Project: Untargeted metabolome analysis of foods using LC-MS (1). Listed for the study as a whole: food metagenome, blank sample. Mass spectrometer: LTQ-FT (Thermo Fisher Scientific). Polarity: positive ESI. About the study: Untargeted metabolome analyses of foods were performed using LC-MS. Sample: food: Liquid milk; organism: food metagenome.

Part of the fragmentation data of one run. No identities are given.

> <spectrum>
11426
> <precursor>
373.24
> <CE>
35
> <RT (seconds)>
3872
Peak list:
225.2188	0.132
234.2780	0.113
259.2420	0.153
265.1239	0.117
279.2961	0.674
309.2375	0.146
322.9253	0.271
337.4180	0.469
342.3082	0.180
354.6868	1.000

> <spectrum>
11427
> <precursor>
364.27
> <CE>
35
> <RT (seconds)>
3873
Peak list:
131.0930	0.173
225.2717	0.158
303.0732	0.395
305.2388	0.835
328.0378	0.302
329.2298	0.131
341.2957	0.193
345.7506	0.218
346.4135	0.425
347.2912	1.000

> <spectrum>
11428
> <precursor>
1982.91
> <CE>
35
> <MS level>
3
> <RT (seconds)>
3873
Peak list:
1892.4016	0.351
1895.3203	0.165
1896.3833	0.159
1931.8628	0.170
1942.5188	1.000
1949.0286	0.288
1961.4421	0.124
1974.9202	0.557
1978.8845	0.139
1980.5000	0.192

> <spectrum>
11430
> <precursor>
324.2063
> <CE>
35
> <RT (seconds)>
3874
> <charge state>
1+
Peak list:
212.1993	0.027
268.2731	1.000

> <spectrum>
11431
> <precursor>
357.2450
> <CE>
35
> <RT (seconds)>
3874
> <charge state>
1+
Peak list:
197.2311	0.021
263.2710	0.023
316.0253	0.027
321.2639	0.097
336.0502	0.033
339.3111	1.000

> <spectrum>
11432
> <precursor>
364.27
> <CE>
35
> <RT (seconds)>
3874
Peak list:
147.0169	0.109
203.0651	0.084
207.2504	0.167
301.1061	0.102
303.9892	0.100
305.2078	1.000
316.8236	0.174
328.9441	0.161
346.2868	0.861
347.1640	0.792

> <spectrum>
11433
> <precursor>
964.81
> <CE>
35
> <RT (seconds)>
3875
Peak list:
548.3494	0.211
741.9255	0.123
772.6144	0.203
867.0536	0.374
881.5710	0.123
903.6843	0.781
918.9396	0.256
925.1625	0.097
937.8896	1.000
946.1953	0.223

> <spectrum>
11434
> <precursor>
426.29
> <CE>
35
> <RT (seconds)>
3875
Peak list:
170.8779	0.094
189.1556	0.159
271.1387	0.215
332.3525	0.095
348.9407	0.117
351.3656	0.096
366.0438	0.101
391.4114	0.088
408.1084	1.000
409.0002	0.122

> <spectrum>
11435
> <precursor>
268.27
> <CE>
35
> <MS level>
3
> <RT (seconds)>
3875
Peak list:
212.0985	1.000
252.2359	0.044

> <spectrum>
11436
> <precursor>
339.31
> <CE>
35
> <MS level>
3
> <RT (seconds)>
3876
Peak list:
105.1317	0.033
163.1569	0.044
171.3754	0.036
172.7850	0.056
203.0062	0.047
245.2739	0.050
283.2974	0.043
303.1849	0.076
311.9609	0.034
321.2305	1.000

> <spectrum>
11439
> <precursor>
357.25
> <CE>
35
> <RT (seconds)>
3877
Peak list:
199.0395	0.038
244.9808	0.030
321.3346	0.123
339.3256	1.000

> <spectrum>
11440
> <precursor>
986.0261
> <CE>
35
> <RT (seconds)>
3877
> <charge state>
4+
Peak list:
1006.4827	0.210
1911.3993	0.316
1951.2551	0.435
1966.1749	0.271
1979.6642	0.331
1982.3196	0.495
1985.0541	0.633
1987.6329	1.000
1994.7255	0.310
1996.5416	0.422

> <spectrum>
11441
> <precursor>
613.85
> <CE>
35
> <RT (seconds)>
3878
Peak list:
356.1761	0.284
394.9467	0.482
398.9493	0.502
427.4318	1.000
500.1594	0.450
515.1896	0.262
539.4243	0.350
548.0604	0.723
595.0616	0.311
599.2635	0.612

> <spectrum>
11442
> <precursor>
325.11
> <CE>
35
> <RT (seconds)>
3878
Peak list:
211.0554	0.035
212.0379	0.048
225.2304	0.023
253.1456	0.040
268.1187	0.985
269.2632	1.000
279.1542	0.051
283.2881	0.036
289.0965	0.088
307.2050	0.180

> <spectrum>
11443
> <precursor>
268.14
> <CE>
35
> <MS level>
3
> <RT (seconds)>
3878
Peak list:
212.0834	1.000
252.1098	0.054

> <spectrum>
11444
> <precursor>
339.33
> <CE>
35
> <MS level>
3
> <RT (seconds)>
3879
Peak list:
149.0730	0.059
173.1399	0.079
175.1184	0.088
190.3382	0.053
203.5104	0.164
211.1747	0.051
229.1971	0.083
245.3643	0.075
303.3214	0.064
321.3812	1.000

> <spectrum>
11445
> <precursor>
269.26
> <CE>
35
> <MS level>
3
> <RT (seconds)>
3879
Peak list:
212.0999	0.213
213.1620	1.000
253.1080	0.058

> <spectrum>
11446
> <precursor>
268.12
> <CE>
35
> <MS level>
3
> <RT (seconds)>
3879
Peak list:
212.1643	1.000
252.2283	0.029

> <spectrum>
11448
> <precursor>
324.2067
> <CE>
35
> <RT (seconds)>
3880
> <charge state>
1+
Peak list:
212.1079	0.033
268.1547	1.000

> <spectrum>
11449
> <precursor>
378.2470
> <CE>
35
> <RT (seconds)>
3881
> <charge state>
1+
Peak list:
145.0038	0.231
183.1167	0.190
193.0702	0.174
289.0332	0.280
290.9420	0.208
329.1515	0.309
342.1577	0.434
342.9959	0.635
360.1501	1.000
361.2071	0.964

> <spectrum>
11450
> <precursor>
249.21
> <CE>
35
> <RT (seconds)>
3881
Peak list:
100.8875	0.072
172.8846	1.000
174.8971	0.123
178.8852	0.021
193.2356	0.028
203.1175	0.075
231.0554	0.266

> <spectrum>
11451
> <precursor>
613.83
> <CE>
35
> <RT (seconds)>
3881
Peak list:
353.3489	0.286
458.4709	0.116
469.3034	0.131
505.5610	0.513
524.4641	0.870
552.0456	0.525
595.3411	1.000

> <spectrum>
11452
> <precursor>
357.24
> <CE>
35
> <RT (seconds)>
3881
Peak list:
245.1868	0.034
308.1749	0.021
315.8810	0.025
321.2641	0.123
339.2358	1.000

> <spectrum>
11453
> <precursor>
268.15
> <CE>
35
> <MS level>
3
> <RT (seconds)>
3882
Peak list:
212.0486	1.000
252.0109	0.049

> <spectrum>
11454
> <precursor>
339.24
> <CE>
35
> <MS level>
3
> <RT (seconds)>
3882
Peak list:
161.1100	0.058
173.0743	0.032
189.2816	0.052
197.1959	0.027
217.2276	0.029
219.0838	0.055
255.3649	0.033
269.3477	0.055
303.3447	0.078
321.2564	1.000

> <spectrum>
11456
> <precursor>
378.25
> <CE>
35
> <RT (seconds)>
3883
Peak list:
131.0656	0.163
156.9501	0.211
169.1174	0.147
229.2315	0.175
247.0703	0.254
288.8602	0.523
343.3481	0.206
356.9491	0.227
360.3895	0.934
361.1325	1.000

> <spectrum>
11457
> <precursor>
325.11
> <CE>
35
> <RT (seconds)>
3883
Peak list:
212.0999	0.045
268.1621	1.000
269.2344	0.724
271.1482	0.045
307.1724	0.169

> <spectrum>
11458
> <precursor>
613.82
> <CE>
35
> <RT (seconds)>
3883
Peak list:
297.0331	0.374
393.3033	0.089
466.1819	0.611
492.0712	0.107
522.4371	0.362
570.3693	0.119
585.6929	0.159
595.2850	1.000
596.3295	0.456

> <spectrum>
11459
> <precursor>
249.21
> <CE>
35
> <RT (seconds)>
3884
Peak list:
100.9338	0.052
116.9327	0.103
163.1956	0.055
172.9438	1.000
175.0291	0.113
203.1119	0.023
207.1975	0.031
231.0527	0.195

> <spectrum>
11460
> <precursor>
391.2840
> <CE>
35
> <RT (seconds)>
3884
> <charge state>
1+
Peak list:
138.9495	0.274
148.9246	1.000
150.1458	0.842
171.1474	0.369
195.0468	0.324
279.0319	0.322
280.0107	0.626
288.7851	0.437
349.2261	0.375
375.0404	0.805

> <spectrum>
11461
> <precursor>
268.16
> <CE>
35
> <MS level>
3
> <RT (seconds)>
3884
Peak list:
212.1117	1.000
252.1939	0.055

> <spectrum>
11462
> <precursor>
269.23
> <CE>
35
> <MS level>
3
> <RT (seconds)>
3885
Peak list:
119.7351	0.043
166.9748	0.049
184.1010	0.029
196.2514	0.042
212.3848	0.302
213.1918	1.000
253.0461	0.073

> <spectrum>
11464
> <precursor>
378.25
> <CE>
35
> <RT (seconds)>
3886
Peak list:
150.8417	0.193
169.0728	0.278
195.0408	0.157
220.9909	0.298
289.1454	0.161
318.3443	0.258
342.8498	0.506
359.3664	0.236
360.0590	0.654
361.0029	1.000

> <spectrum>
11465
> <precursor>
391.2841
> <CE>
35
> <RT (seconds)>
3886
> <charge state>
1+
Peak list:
147.0928	0.127
148.9824	0.767
150.0195	0.460
166.9314	0.109
186.9819	0.113
279.9578	0.277
298.2914	0.111
343.0996	1.000
373.9254	0.306
374.7360	0.389

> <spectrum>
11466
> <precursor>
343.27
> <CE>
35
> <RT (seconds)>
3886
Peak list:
188.1629	0.031
307.3694	0.057
325.2538	1.000
326.1764	0.045

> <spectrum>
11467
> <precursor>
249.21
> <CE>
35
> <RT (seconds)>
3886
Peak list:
116.9265	0.082
172.9244	1.000
174.9902	0.122
230.9059	0.196

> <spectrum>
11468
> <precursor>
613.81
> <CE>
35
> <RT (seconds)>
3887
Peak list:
301.2443	0.338
339.2821	0.739
406.1955	0.398
409.0328	0.595
480.2782	0.698
539.1142	0.868
552.1954	0.302
558.7899	0.286
564.0741	0.276
596.5070	1.000

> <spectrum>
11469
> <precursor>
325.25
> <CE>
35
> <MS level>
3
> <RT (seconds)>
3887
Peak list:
109.0231	0.147
110.8705	0.092
141.0147	0.100
143.0261	0.133
157.0607	0.177
225.2241	0.095
247.2749	0.200
289.3658	0.190
297.4855	0.078
307.3265	1.000

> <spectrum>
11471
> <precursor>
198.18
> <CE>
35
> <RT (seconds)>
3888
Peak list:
80.9815	0.501
82.9540	0.468
95.0492	0.438
96.9326	1.000
99.9904	0.446
110.9044	0.298
120.9305	0.575
125.0625	0.465
128.0871	0.379
180.1265	0.403

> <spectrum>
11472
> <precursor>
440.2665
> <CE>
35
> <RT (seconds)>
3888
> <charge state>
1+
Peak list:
249.2399	0.364
251.0408	0.312
369.1477	0.362
371.0223	0.290
380.1683	0.252
398.3177	0.351
399.0461	0.723
401.6505	0.282
404.9247	0.496
422.2167	1.000

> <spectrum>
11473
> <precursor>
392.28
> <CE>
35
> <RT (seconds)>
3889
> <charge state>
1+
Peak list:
121.0941	0.281
148.9367	1.000
149.9853	0.516
161.0337	0.274
167.0031	0.805
241.0833	0.314
260.9365	0.303
279.9242	0.926
374.3377	0.962
379.4332	0.252

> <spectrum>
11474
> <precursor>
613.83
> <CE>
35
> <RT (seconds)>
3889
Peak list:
330.2714	0.348
357.0591	1.000
467.3967	0.210
487.8282	0.208
595.7996	0.336

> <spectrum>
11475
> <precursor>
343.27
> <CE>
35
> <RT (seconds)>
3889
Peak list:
301.0132	0.040
325.2952	1.000

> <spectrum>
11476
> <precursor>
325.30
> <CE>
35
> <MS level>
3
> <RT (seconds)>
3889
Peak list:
109.0732	0.104
122.8916	0.092
157.0158	0.068
165.2425	0.115
182.9919	0.055
185.0538	0.102
233.2955	0.118
247.2813	0.222
283.6589	0.075
307.2480	1.000

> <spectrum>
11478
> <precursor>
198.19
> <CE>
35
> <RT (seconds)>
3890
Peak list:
68.9547	0.333
80.8741	0.457
82.9474	0.856
93.0018	0.404
96.9703	1.000
107.0361	0.539
110.9607	0.368
121.0002	0.631
156.0798	0.315
179.9812	0.561

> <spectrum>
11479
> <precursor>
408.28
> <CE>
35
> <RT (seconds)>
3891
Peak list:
143.1535	0.100
185.2169	0.264
223.1685	0.293
285.1795	0.702
344.3562	0.715
345.2810	1.000
359.1270	0.124
364.2583	0.112
389.0930	0.366

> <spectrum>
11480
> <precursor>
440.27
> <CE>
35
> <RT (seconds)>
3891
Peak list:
182.1674	0.115
205.0381	0.453
321.9533	0.147
337.1294	0.099
353.2729	0.448
394.3821	0.176
398.6501	0.107
404.9055	0.368
419.4385	0.295
422.0414	1.000

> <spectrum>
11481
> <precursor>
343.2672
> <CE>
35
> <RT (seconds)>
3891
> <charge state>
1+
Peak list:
229.1174	0.023
255.0506	0.030
307.0170	0.048
325.2108	1.000
325.8602	0.024

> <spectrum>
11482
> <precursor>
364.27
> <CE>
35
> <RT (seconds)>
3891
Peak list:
136.9651	0.278
219.0951	0.161
241.0620	0.175
263.0539	0.217
277.2774	0.196
294.2650	0.156
305.2148	0.752
329.0911	0.176
345.8258	0.477
347.1544	1.000

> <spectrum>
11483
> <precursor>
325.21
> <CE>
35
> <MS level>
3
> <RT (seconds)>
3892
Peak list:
121.1601	0.060
124.9791	0.065
145.1170	0.090
158.9999	0.186
222.9259	0.091
225.2122	0.223
247.1597	0.245
265.3607	0.050
289.1548	0.080
307.2539	1.000

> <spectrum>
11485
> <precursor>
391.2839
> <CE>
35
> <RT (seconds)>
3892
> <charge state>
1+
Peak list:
148.9949	1.000
150.0548	0.232
166.9915	0.606
199.0561	0.199
260.7188	0.208
279.9481	0.990
343.1962	0.354
357.1950	0.213
374.2224	0.722
375.0518	0.269

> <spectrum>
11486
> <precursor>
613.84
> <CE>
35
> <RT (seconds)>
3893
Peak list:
483.1602	0.240
493.9500	0.356
584.4803	0.667
585.5873	1.000

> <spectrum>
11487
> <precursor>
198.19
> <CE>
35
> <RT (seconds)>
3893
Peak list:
68.9138	0.288
81.0592	0.332
82.9635	0.823
95.0286	0.405
96.9669	1.000
106.9029	0.299
110.9980	0.273
114.0426	0.332
120.9601	0.375
125.0271	0.271

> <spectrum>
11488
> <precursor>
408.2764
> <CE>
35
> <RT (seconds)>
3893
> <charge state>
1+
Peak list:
169.0445	0.127
217.1033	0.089
281.3365	0.085
309.2545	0.198
353.8621	0.076
359.2366	0.116
373.1009	0.124
390.0506	1.000
391.2219	0.548
399.3471	0.310

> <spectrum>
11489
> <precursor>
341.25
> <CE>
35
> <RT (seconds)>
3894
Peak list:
143.0122	0.035
187.0397	0.042
242.8720	0.027
245.0290	0.028
247.2796	0.048
271.2886	0.025
283.3136	0.027
305.2067	0.075
323.2452	1.000
323.8535	0.059

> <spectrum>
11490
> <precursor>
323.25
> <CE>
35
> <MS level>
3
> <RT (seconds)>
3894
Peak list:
107.0805	0.281
169.2932	0.103
179.0037	0.070
183.0739	0.062
199.1756	0.184
203.4429	0.226
211.0764	0.202
245.3575	0.368
295.3136	0.130
305.3930	1.000

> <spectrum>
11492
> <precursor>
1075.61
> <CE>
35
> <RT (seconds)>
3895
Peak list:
713.6812	0.122
825.7511	0.090
894.4695	0.186
900.6929	1.000
973.6746	0.316
980.4033	0.395
1004.0718	0.214
1008.5808	0.251
1025.5389	0.370

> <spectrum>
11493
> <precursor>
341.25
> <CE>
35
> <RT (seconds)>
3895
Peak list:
109.0747	0.040
149.0864	0.042
155.0756	0.031
163.2100	0.025
173.2055	0.023
241.2924	0.023
247.1866	0.056
299.2686	0.026
305.2156	0.068
323.2823	1.000

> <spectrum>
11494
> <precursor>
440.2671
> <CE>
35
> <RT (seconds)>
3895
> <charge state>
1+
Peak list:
165.0615	0.526
179.1602	0.625
258.1180	0.431
311.1276	1.000
321.3311	0.518
335.1017	0.565
345.1633	0.496
366.1656	0.420
398.2918	0.395
422.4747	0.923

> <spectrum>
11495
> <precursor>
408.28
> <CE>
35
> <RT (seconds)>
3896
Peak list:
203.0807	0.101
294.8921	0.165
314.1989	0.099
318.3236	0.143
341.2249	0.084
349.2164	0.124
359.3068	0.233
373.1863	0.231
390.3232	0.547
391.4005	1.000

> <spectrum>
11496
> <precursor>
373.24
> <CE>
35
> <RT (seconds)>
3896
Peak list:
241.0596	0.048
265.1141	0.087
279.2767	0.076
281.2042	0.084
302.8598	0.079
327.0718	0.051
332.3126	0.082
337.2104	0.168
355.1794	1.000
356.3480	0.115

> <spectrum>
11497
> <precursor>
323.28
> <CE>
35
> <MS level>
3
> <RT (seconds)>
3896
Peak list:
143.0542	0.115
155.1432	0.136
157.0604	0.120
195.1029	0.130
223.4599	0.186
245.2429	0.392
247.2039	0.165
279.2997	0.166
294.9659	0.236
305.1637	1.000

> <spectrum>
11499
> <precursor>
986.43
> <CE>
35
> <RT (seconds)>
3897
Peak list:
452.5527	0.450
662.4995	0.428
826.8953	0.412
867.7325	0.286
882.2163	0.630
946.3496	0.268
953.0959	0.264
966.8687	0.255
968.1329	1.000
970.6562	0.260

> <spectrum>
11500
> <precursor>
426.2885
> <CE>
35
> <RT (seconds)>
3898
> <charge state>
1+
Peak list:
168.8849	0.026
295.1511	0.096
352.1876	0.203
353.1769	0.044
367.0608	0.030
379.7265	0.074
380.3311	0.221
384.8572	0.317
408.1767	1.000

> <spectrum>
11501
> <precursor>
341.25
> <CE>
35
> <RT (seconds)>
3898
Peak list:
136.9601	0.025
178.7957	0.046
269.3171	0.028
283.2197	0.027
297.6768	0.028
323.3017	1.000

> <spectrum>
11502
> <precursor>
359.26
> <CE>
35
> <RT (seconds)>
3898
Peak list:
158.8291	0.054
265.1859	0.127
271.1023	0.052
310.1526	0.070
313.2715	0.065
323.3452	0.153
325.3403	0.062
340.7429	0.368
341.3681	1.000
342.1530	0.064

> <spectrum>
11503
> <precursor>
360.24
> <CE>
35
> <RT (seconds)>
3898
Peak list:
221.1479	0.148
255.0824	0.147
289.0543	0.560
311.1551	0.531
324.3502	0.253
325.0768	0.575
329.0875	0.204
341.1712	0.147
342.3113	1.000
343.0545	0.346

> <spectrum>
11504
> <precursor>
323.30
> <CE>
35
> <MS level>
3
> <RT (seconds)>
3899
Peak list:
108.8097	0.358
120.9931	0.315
135.0391	0.349
142.9592	0.391
183.2627	0.692
245.2128	0.542
247.4557	0.385
253.2946	0.273
277.0226	0.315
305.4289	1.000

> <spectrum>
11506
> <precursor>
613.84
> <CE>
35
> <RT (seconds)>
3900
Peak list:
341.0965	0.540
366.9705	0.280
412.1190	0.594
517.3682	0.629
519.9343	0.654
547.4254	1.000
583.2353	0.849
596.6585	0.666
605.0284	0.922

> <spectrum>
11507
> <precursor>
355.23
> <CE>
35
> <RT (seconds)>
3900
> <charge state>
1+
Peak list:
165.1791	0.027
225.0507	0.024
243.3050	0.070
261.1737	0.020
313.8974	0.192
331.8857	0.036
337.2237	1.000
345.8768	0.025

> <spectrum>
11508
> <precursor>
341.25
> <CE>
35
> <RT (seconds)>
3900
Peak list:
185.1198	0.026
247.0897	0.030
323.2487	1.000
326.0037	0.031

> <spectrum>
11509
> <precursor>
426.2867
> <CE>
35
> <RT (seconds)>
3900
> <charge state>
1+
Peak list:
130.8496	0.097
133.0885	0.087
337.1583	0.194
338.6632	0.095
341.1428	0.097
368.4227	0.214
382.1624	0.196
385.0003	0.174
408.2620	1.000
409.7711	0.279

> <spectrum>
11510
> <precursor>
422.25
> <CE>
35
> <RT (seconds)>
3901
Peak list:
221.1858	0.490
269.1311	0.357
273.3083	0.285
336.3990	0.459
337.3293	0.443
354.7815	0.411
355.4205	0.512
373.1576	0.344
387.0298	1.000
404.3570	0.531

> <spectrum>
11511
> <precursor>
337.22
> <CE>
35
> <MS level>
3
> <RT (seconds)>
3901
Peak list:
147.1649	0.059
163.2731	0.054
167.0216	0.070
181.2409	0.212
196.9299	0.226
199.2317	0.062
215.1518	0.094
217.1338	0.096
243.0158	0.148
319.3087	1.000

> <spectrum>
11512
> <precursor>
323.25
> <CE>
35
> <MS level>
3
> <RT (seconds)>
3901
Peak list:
104.8193	0.181
140.9529	0.183
157.0679	0.145
167.3428	0.279
169.2834	0.121
196.9469	0.264
240.9756	0.140
247.3293	0.336
265.1911	0.122
305.2517	1.000

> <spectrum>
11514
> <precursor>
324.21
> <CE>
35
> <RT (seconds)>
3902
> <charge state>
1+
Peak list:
268.2018	1.000

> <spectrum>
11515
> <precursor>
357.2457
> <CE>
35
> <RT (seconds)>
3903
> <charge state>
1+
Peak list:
187.0476	0.026
228.9043	0.020
230.7657	0.035
315.9584	0.023
321.2103	0.108
339.2509	1.000

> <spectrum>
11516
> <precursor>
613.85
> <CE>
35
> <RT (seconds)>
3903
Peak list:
402.2327	1.000
425.2830	0.331
442.3622	0.922
452.3844	0.289
465.3582	0.458
535.1654	0.780
573.2593	0.388
577.7355	0.829
590.7167	0.466
595.3943	0.692

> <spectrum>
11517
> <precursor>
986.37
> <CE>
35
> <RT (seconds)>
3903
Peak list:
410.8122	0.248
576.2997	0.381
647.7307	0.218
847.4165	0.409
870.5117	0.825
934.4568	0.385
941.8645	1.000
952.2830	0.232
953.3196	0.345
957.9683	0.465

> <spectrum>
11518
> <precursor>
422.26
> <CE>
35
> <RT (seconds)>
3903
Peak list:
277.2721	0.321
315.3604	0.283
337.1805	1.000
351.3942	0.241
355.3385	0.343
369.2690	0.339
373.0812	0.234
386.7279	0.464
390.9907	0.363
404.0841	0.284

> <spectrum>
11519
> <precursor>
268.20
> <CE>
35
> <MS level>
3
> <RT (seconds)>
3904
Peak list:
212.1346	1.000
252.0843	0.052

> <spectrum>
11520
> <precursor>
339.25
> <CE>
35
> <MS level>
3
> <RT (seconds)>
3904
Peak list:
108.9309	0.041
159.1293	0.061
189.0835	0.043
215.3424	0.054
225.2779	0.050
233.2456	0.033
244.9251	0.083
253.0630	0.040
321.2361	1.000
322.0552	0.067

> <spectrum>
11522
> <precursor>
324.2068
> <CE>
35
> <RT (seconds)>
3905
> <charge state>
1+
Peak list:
240.2387	0.024
268.2207	1.000

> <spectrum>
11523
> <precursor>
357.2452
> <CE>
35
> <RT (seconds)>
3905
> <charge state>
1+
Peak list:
296.9391	0.027
321.3311	0.093
339.2273	1.000

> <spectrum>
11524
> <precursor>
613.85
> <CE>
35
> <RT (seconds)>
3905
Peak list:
278.9218	0.470
495.9873	0.172
517.1443	0.226
563.9396	0.448
566.9818	0.246
577.5246	0.428
590.9548	0.736
595.1004	0.694
596.3329	1.000
597.3229	0.162

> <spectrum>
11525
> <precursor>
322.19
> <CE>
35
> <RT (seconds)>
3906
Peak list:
108.0192	0.361
179.9476	0.281
193.2145	0.223
203.0330	0.280
223.2542	0.508
238.2302	0.275
273.2654	0.338
285.9751	0.247
303.9789	1.000
306.9240	0.725

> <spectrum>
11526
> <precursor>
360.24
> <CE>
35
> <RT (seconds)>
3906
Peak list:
174.9831	0.120
249.2487	0.177
289.1946	0.229
310.8055	0.302
315.1119	0.119
325.2981	0.279
328.9634	0.147
342.3466	1.000
343.1186	0.505
351.4240	0.116

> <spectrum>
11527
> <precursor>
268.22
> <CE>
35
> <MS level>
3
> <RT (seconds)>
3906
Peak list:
212.0695	1.000
252.1727	0.080

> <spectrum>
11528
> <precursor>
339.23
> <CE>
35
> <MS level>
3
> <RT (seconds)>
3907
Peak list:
144.9989	0.024
187.0263	0.053
199.2676	0.053
213.1168	0.046
227.3588	0.060
245.1888	0.029
259.3148	0.030
297.2399	0.051
303.3207	0.075
321.1909	1.000

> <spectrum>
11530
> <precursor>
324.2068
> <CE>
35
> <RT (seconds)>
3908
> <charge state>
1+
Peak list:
212.1772	0.039
268.2206	1.000

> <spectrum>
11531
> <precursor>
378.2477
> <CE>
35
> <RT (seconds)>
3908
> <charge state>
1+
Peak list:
119.0531	0.133
127.0512	1.000
128.1497	0.364
149.1583	0.270
179.1251	0.157
288.9676	0.213
329.1625	0.738
343.0460	0.929
354.2345	0.309
360.3902	0.454

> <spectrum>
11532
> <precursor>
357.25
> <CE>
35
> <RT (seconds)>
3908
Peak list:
239.0904	0.020
263.2061	0.027
268.9562	0.021
321.3535	0.070
339.1870	1.000
340.0873	0.043

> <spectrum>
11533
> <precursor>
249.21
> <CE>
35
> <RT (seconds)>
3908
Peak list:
114.8978	0.258
116.9215	0.133
134.9471	0.039
172.9332	1.000
193.1229	0.058
231.1634	0.041
239.7285	0.055

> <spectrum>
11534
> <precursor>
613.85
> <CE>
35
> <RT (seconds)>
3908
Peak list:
344.2253	0.379
355.2875	1.000
439.3694	0.450
446.5264	0.554
483.6601	0.532
572.8719	0.435
578.7585	0.539
584.2754	0.554
596.2483	0.308

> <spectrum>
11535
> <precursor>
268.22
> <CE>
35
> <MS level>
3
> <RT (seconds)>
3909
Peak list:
212.0707	1.000
252.1858	0.057

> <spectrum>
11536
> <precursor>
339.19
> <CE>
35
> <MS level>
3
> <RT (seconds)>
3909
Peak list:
120.9330	0.040
133.1356	0.061
135.2935	0.045
147.2939	0.057
203.1177	0.100
229.0594	0.055
245.3472	0.289
261.2590	0.089
303.3466	0.062
321.2732	1.000

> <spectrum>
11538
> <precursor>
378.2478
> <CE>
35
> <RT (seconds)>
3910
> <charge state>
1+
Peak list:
121.0162	0.200
132.9750	0.146
167.0686	0.166
168.9962	0.173
209.0661	0.179
247.1977	0.161
336.9214	0.201
342.8306	0.596
360.2598	1.000
361.1654	0.695

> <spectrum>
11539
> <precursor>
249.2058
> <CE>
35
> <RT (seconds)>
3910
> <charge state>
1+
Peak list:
114.8601	0.336
158.9453	0.024
172.9233	1.000
174.9978	0.172
188.8463	0.069
190.7767	0.030
193.0544	0.034
207.8996	0.049
231.2272	0.130
238.2707	0.099

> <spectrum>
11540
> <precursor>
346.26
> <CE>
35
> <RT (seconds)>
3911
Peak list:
133.1452	0.054
164.9474	0.056
215.1295	0.104
226.7872	0.051
234.9864	0.054
255.2951	0.109
274.9606	0.195
283.1822	0.071
297.0917	0.161
328.2474	1.000

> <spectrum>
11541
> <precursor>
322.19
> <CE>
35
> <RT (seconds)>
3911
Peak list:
110.0411	0.057
112.8855	0.120
143.0555	0.069
163.1186	0.095
190.1538	0.079
204.1487	0.098
278.2918	0.128
291.0889	0.057
304.0728	1.000
304.7480	0.190
